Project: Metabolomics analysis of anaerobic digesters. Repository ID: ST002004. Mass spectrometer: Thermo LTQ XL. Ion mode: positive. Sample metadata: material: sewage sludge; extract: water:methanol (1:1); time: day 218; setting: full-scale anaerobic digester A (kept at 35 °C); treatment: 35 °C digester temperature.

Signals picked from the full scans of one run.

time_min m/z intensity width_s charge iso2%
6.89 274.279 1.2e5 16 1 -
6.89 274.238 1.6e4 8 - -
6.90 272.258 5.6e4 11 1 77
6.90 274.264 4.2e4 6 - -
6.90 330.311 1.8e4 10 - -
6.90 585.426 1.5e4 8 2 -
6.90 262.237 1.3e4 13 - -
6.92 83.060 1.7e4 21 - -
6.93 242.284 2.3e5 18 1 -
6.93 258.243 3.5e4 11 - -
6.93 274.294 2.9e4 13 - -
6.93 274.339 2.6e4 13 - -
6.93 672.488 9.8e3 9 - -
6.93 525.286 9.1e3 17 - -
6.93 518.316 8.5e3 10 - -
6.95 60.044 2.7e5 9 - -
6.95 285.102 1.0e4 19 - -
6.98 165.109 5.9e4 4 - -
6.98 275.271 4.0e4 10 - -
6.98 419.276 1.4e4 39 - -
6.98 112.888 1.3e4 12 - -
6.98 614.448 1.0e4 11 - -
6.99 284.098 7.9e4 20 - -
6.99 274.250 2.1e4 12 - -
6.99 274.300 2.0e4 12 - -
6.99 368.425 2.0e4 10 - -
6.99 164.105 1.9e4 14 - -
6.99 527.384 1.8e4 9 2 -
6.99 556.404 1.5e4 10 2 -
7.01 274.238 2.2e4 11 - -
7.01 274.304 1.8e4 15 - -
7.01 498.364 1.1e4 13 - -
7.02 152.056 4.4e4 11 - -
7.02 322.055 2.3e4 15 - -
7.02 260.222 1.6e4 19 - -
7.02 242.237 8.5e3 22 - -
7.04 520.331 6.3e4 22 1 -
7.04 330.336 3.4e4 22 - -
7.04 328.321 2.6e4 25 - -
7.04 541.261 2.0e4 9 - -
7.04 306.081 8.4e3 9 - -
7.04 199.039 7.9e3 11 - -
7.05 60.044 3.3e5 7 - -
7.05 101.071 2.9e5 6 - -
7.05 79.989 2.5e5 13 - -
7.05 306.263 1.3e4 43 - -
7.05 316.321 9.2e3 8 - -
7.07 274.339 1.2e4 4 - -
7.08 246.242 1.3e5 11 1 -
7.08 111.066 2.2e4 7 - -
7.10 302.305 6.9e4 23 - -
7.10 118.086 4.6e4 21 - -
7.10 358.368 3.0e4 32 - -
7.10 176.139 2.2e4 9 - -
7.10 258.279 1.9e4 21 - -
7.10 83.060 1.8e4 7 - -
7.10 326.067 1.1e4 21 - -
7.10 518.316 1.1e4 8 - -
7.10 234.206 1.1e4 10 - -
7.11 60.044 3.3e5 4 - -
7.11 393.247 2.4e4 13 - -
7.11 390.357 1.5e4 21 - -
7.13 164.106 3.0e4 13 - -
7.14 370.331 5.3e4 16 1 -
7.14 362.326 3.1e4 7 - -
7.14 536.327 2.3e4 4 - -
7.14 429.318 2.1e4 15 - -
7.14 303.308 2.0e4 21 - -
7.14 344.166 1.5e4 13 - -
7.14 164.102 1.2e4 19 - -
7.14 164.099 1.0e4 8 - -
7.14 411.322 9.8e3 13 - -
7.14 166.113 8.6e3 6 - -
7.15 244.263 1.6e5 6 1 -
7.15 372.347 4.2e4 15 1 -
7.15 111.066 1.7e4 8 - -
7.15 630.442 1.2e4 9 - -
7.15 66.149 9.7e3 55 - -
7.15 526.429 7.7e3 13 - -
7.17 60.044 3.6e5 5 - -
7.17 260.258 1.9e4 10 - -
7.17 214.253 1.8e4 10 - -
7.17 346.306 1.2e4 9 - -
7.17 391.284 1.1e4 17 - -
7.17 158.153 9.2e3 9 - -
7.18 64.015 2.1e5 19 - -
7.18 572.399 1.6e4 12 - -
7.18 286.108 1.2e4 12 - -
7.18 432.279 1.1e4 4 - -
7.20 288.253 2.1e5 13 1 -
7.20 409.221 1.1e4 21 - -
7.20 104.992 1.0e4 17 - -
7.20 105.042 7.6e3 7 - -
7.21 218.211 7.3e4 11 1 -
7.21 286.122 1.0e4 8 - -
7.23 74.096 7.9e4 58 - -
7.23 200.237 3.0e4 8 - -
7.23 264.195 1.1e4 6 - -
7.23 719.466 9.9e3 5 - -
7.24 165.109 1.1e5 25 1 -
7.24 564.357 6.0e4 20 1 -
7.24 585.287 2.2e4 9 - -
7.24 371.265 1.9e4 21 - -
7.24 262.201 1.6e4 20 - -
7.24 278.211 1.4e4 7 - -
7.24 456.316 1.3e4 9 - -
7.24 519.313 9.4e3 10 - -
7.24 569.313 9.3e3 14 - -
7.24 739.572 8.5e3 10 - -
7.26 334.295 1.6e5 5 1 -
7.26 302.268 6.8e4 6 1 -
7.26 186.221 6.3e4 4 1 -
7.29 461.271 1.3e4 12 - -
7.29 178.125 1.2e4 33 - -
7.30 518.316 9.3e3 10 - -
7.30 267.172 8.6e3 6 - -
7.32 580.353 1.7e4 23 - -
7.32 230.242 1.7e4 11 - -
7.33 246.206 1.5e5 25 - -
7.33 321.152 2.1e4 20 - -
7.35 403.230 2.8e4 13 - -
7.36 60.044 3.7e5 12 - -
7.36 289.284 1.5e4 6 - -
7.38 286.118 2.8e4 5 - -
7.38 438.377 7.7e3 8 - -
7.41 286.274 1.8e4 8 - -
7.41 398.274 1.4e4 12 - -
7.41 202.216 1.2e4 10 - -
7.41 111.066 7.5e3 7 - -
7.42 629.314 2.3e4 12 - -
7.42 286.107 1.3e4 12 - -
7.42 164.171 1.1e4 32 - -
7.44 164.106 3.7e4 29 - -
7.44 337.125 2.0e4 11 - -
7.44 260.222 1.3e4 12 - -
7.44 112.895 1.0e4 18 - -
7.45 345.188 4.6e4 13 - -
7.47 608.384 4.1e4 21 1 -
7.47 164.116 1.7e4 12 - -
7.47 306.263 1.1e4 12 - -
7.47 359.209 1.1e4 6 - -
7.48 399.358 2.2e4 7 - -
7.48 114.091 2.0e4 24 - -
7.48 325.072 1.8e4 13 - -
7.48 390.357 1.7e4 18 - -
7.48 166.114 8.3e3 8 - -
7.50 398.002 1.2e4 7 - -
7.51 359.219 2.3e4 20 - -
7.53 286.107 1.7e4 13 - -
7.53 60.063 1.4e4 6 - -
7.54 737.565 1.4e5 31 1 -
7.54 319.115 6.7e4 19 - -
7.54 359.240 5.6e4 12 2 -
7.54 698.485 4.9e4 10 2 -
7.54 624.379 1.3e4 22 - -
7.54 359.035 1.1e4 4 - -
7.55 340.259 2.3e5 7 2 -
7.55 298.185 7.2e4 19 1 -
7.55 114.091 1.6e4 15 - -
7.55 83.060 1.3e4 14 - -
7.57 359.253 2.0e4 12 - -
7.57 265.155 1.0e4 11 - -
7.58 360.236 3.1e5 23 1 -
7.58 287.146 2.3e4 14 - -
7.58 303.141 1.9e4 14 - -
7.58 653.413 1.7e4 11 - -
7.58 359.211 1.7e4 11 - -
7.58 279.159 1.6e4 33 - -
7.58 701.469 1.5e4 12 - -
7.58 359.429 1.2e4 20 - -
7.60 361.229 8.1e4 19 2 -
7.60 286.122 1.8e4 11 - -
7.60 326.067 1.4e4 18 - -
7.60 325.072 1.4e4 21 - -
7.60 194.601 1.1e4 44 - -
7.61 360.737 4.5e4 13 2 -
7.61 320.118 1.5e4 16 - -
7.63 652.411 3.2e4 22 - -
7.63 673.340 1.9e4 14 - -
7.63 389.214 1.2e4 22 - -
7.63 197.164 1.1e4 14 - -
7.63 250.180 1.1e4 13 - -
7.64 753.435 5.9e4 19 1 40
7.64 279.170 2.3e4 20 - -
7.64 288.117 1.7e4 31 - -
7.64 378.321 1.2e4 12 - -
7.66 359.245 2.4e4 8 - -
7.66 331.172 1.7e4 14 - -
7.66 286.106 1.5e4 21 - -
7.66 104.992 1.1e4 14 - -
7.66 69.044 8.2e3 8 - -
7.67 501.785 1.7e4 17 - -
7.67 207.159 1.6e4 31 - -
7.67 370.295 1.5e4 35 - -
7.67 780.456 1.5e4 7 - -
7.67 199.180 1.1e4 42 - -
7.67 482.404 8.9e3 10 - -
7.69 406.202 1.6e4 26 - -
7.69 96.921 8.2e3 16 - -
7.70 165.109 1.2e5 19 - -
7.70 243.287 1.3e4 22 - -
7.70 204.140 1.0e4 5 - -
7.70 382.028 8.8e3 14 - -
7.70 309.099 8.0e3 8 - -
7.72 287.116 1.2e5 14 - -
7.72 192.141 3.6e4 10 1 -
7.73 64.015 2.2e5 28 - -
7.75 155.154 4.0e4 15 - -
7.75 696.437 2.7e4 9 1 -
7.75 717.366 1.2e4 12 - -
7.75 380.254 1.1e4 9 - -
7.76 79.989 3.2e5 22 - -
7.76 260.222 1.5e4 15 - -
7.78 246.206 1.8e5 23 1 -
7.78 161.107 8.9e4 5 - -
7.78 144.080 4.8e4 6 - -
7.78 112.895 1.5e4 35 - -
7.78 166.113 1.4e4 16 - -
7.78 105.069 9.9e3 6 - -
7.79 122.096 5.3e4 5 - -
7.81 268.103 1.6e4 20 - -
7.81 502.372 1.5e4 12 - -
7.81 344.254 9.0e3 8 - -
7.81 286.126 8.7e3 6 - -
7.82 81.987 2.0e4 48 - -
7.82 96.921 8.2e3 14 - -
7.83 268.097 2.4e4 11 - -
7.83 370.179 2.0e4 6 - -
7.83 178.125 1.3e4 19 - -
7.83 367.229 1.1e4 13 - -
7.83 207.158 9.3e3 4 - -
7.85 79.989 3.7e5 5 - -
7.85 114.091 1.6e4 17 - -
7.85 146.980 1.1e4 29 - -
7.85 105.042 8.8e3 32 - -
7.85 370.331 8.6e3 17 - -
7.86 384.081 1.1e4 11 - -
7.88 144.982 2.5e4 31 - -
7.88 389.713 1.9e4 10 - -
7.88 122.097 1.0e4 5 - -
7.88 398.002 9.6e3 22 - -
7.88 358.367 8.7e3 21 - -
7.89 164.107 6.9e4 15 - -
7.89 379.248 3.5e4 8 2 -
7.89 740.463 1.6e4 20 - -
7.89 232.190 1.2e4 15 - -
7.89 475.324 1.2e4 5 - -
7.89 194.117 1.1e4 17 - -
7.89 281.116 8.0e3 15 - -
7.89 274.237 8.0e3 8 - -
7.91 111.091 1.2e4 11 - -
7.92 165.109 2.2e5 17 - -
7.92 370.735 1.2e4 8 - -
7.92 189.032 1.0e4 9 - -
7.92 435.250 9.5e3 8 - -
7.92 411.320 8.4e3 12 - -
7.94 64.015 2.3e5 17 - -
7.94 344.254 1.5e4 15 - -
7.95 263.142 2.2e4 16 - -
7.95 212.086 1.3e4 26 - -
7.95 265.154 1.2e4 18 - -
7.95 97.076 1.2e4 39 - -
7.95 164.122 1.0e4 15 - -
7.95 164.099 1.0e4 13 - -
7.95 77.004 8.0e3 6 - -
7.95 81.044 7.5e3 9 - -
7.97 160.108 2.1e4 4 - -
7.97 326.068 1.4e4 4 - -
7.97 204.141 1.3e4 10 - -
7.97 164.140 1.1e4 8 - -
7.97 88.112 9.3e3 9 - -
7.97 286.127 9.0e3 9 - -
7.98 401.262 4.9e4 12 - -
7.98 609.174 1.2e4 19 - -
7.98 596.435 8.7e3 6 - -
7.98 166.116 7.8e3 13 - -
8.00 412.228 9.3e3 7 - -
8.00 392.748 9.0e3 10 - -
8.03 180.138 2.7e5 5 1 -
8.03 401.763 1.8e4 12 - -
8.03 164.119 1.4e4 4 - -
8.03 171.068 1.2e4 5 - -
8.03 246.189 9.9e3 24 - -
8.03 151.096 8.8e3 10 - -
8.04 178.122 2.8e4 6 - -
8.04 500.379 2.3e4 4 - -
8.04 411.726 1.6e4 9 - -
8.04 164.095 9.0e3 11 - -
8.04 286.097 8.0e3 11 - -
8.06 123.088 1.8e4 9 - -
8.06 267.170 1.1e4 8 - -
8.06 306.263 1.0e4 48 - -
8.07 472.316 1.6e5 8 2 -
8.07 453.343 1.4e5 7 2 -
8.07 286.120 2.8e4 9 - -
8.07 475.325 2.0e4 9 - -
8.09 102.074 2.9e4 46 - -
8.09 397.710 7.5e3 5 - -
8.10 64.015 2.7e5 10 - -
8.10 138.091 1.5e5 4 - -
8.10 245.186 1.1e5 14 - -
8.10 121.064 3.4e4 5 - -
8.10 326.066 1.5e4 33 - -
8.10 274.237 9.9e3 10 - -
8.10 164.140 9.8e3 8 - -
8.10 382.028 8.9e3 15 - -
8.12 60.044 3.7e5 13 - -
8.12 423.275 3.7e4 14 - -
8.12 166.113 1.3e4 28 - -
8.12 483.311 1.3e4 14 - -
8.12 69.044 1.0e4 38 - -
8.12 304.247 9.8e3 14 - -
8.12 295.165 8.1e3 26 - -
8.13 164.120 1.2e4 39 - -
8.13 167.110 1.1e4 44 - -
8.15 274.273 8.7e4 4 - -
8.15 164.117 2.2e4 6 - -
8.15 178.125 2.1e4 19 - -
8.15 433.739 2.1e4 13 2 -
8.15 100.112 1.5e4 13 - -
8.15 111.091 1.3e4 21 - -
8.15 200.139 1.2e4 37 - -
8.16 423.776 1.8e4 13 - -
8.16 95.060 1.5e4 20 - -
8.16 464.334 1.4e4 14 - -
8.16 309.180 1.3e4 4 - -
8.16 463.303 7.7e3 6 - -
8.18 109.076 2.4e4 8 - -
8.19 171.068 9.4e3 8 - -
8.21 455.752 1.4e4 15 - -
8.22 445.288 4.4e4 12 2 -
8.22 109.075 1.8e4 16 - -
8.22 266.157 1.8e4 61 - -
8.22 458.296 1.3e4 8 - -
8.22 243.287 1.0e4 12 - -
8.24 117.113 2.0e4 24 - -
8.24 164.049 1.8e4 37 - -
8.24 409.259 1.8e4 16 - -
8.24 158.153 8.9e3 31 - -
8.25 165.109 2.6e5 29 - -
8.25 268.097 2.9e4 20 - -
8.25 107.055 8.9e3 23 - -
8.27 60.044 3.2e5 6 - -
8.27 164.121 1.3e4 15 - -
8.27 355.023 8.6e3 15 - -
8.28 146.093 1.9e4 12 - -
8.28 237.123 1.3e4 9 - -
8.30 60.044 3.6e5 19 - -
8.30 333.042 1.4e5 22 1 -
8.30 235.074 5.8e4 41 - -
8.30 202.180 4.5e4 12 - -
8.30 124.086 1.1e4 53 - -
8.30 146.095 1.0e4 11 - -
8.30 737.566 8.9e3 24 - -
8.31 64.015 2.8e5 10 - -
8.31 350.068 7.4e4 20 - -
8.31 178.125 2.5e4 8 - -
8.31 117.113 1.3e4 31 - -
8.31 131.162 9.8e3 47 - -
8.31 286.127 9.7e3 38 - -
8.31 316.222 8.8e3 13 - -
8.33 166.106 1.6e5 46 - -
8.33 74.096 1.0e5 63 - -
8.33 192.141 6.1e4 54 - -
8.33 286.106 2.1e4 12 - -
8.33 449.216 1.2e4 13 - -
8.33 685.486 1.1e4 12 - -
8.33 254.157 9.9e3 19 - -
8.33 104.107 9.2e3 22 - -
8.34 205.097 5.5e4 8 1 -
8.34 188.070 9.9e3 9 - -
8.34 649.414 8.9e3 13 - -
8.34 182.031 7.6e3 9 - -
8.36 467.300 2.9e4 11 2 -
8.36 370.998 2.3e4 16 - -
8.36 165.115 1.4e4 39 - -
8.36 441.736 1.1e4 6 - -
8.37 431.272 1.7e4 13 - -
8.37 325.069 1.7e4 11 - -
8.37 253.085 1.6e4 32 - -
8.37 477.767 1.4e4 13 - -
8.37 146.099 1.4e4 25 - -
8.37 183.047 1.2e4 12 - -
8.37 702.497 9.5e3 15 - -
8.37 260.222 8.9e3 4 - -
8.37 155.154 8.0e3 11 - -
8.39 102.074 1.3e4 13 - -
8.39 150.094 1.2e4 45 - -
8.39 391.284 1.2e4 9 - -
8.39 77.071 8.7e3 4 - -
8.39 73.076 8.0e3 22 - -
8.40 164.107 6.4e4 4 - -
8.40 489.313 3.1e4 13 - -
8.40 335.038 1.4e4 13 - -
8.40 146.980 1.1e4 36 - -
8.40 297.991 8.3e3 15 - -
8.42 64.015 2.7e5 4 - -
8.42 104.992 1.8e4 19 - -
8.42 419.276 1.4e4 25 - -
8.42 521.791 1.1e4 21 - -
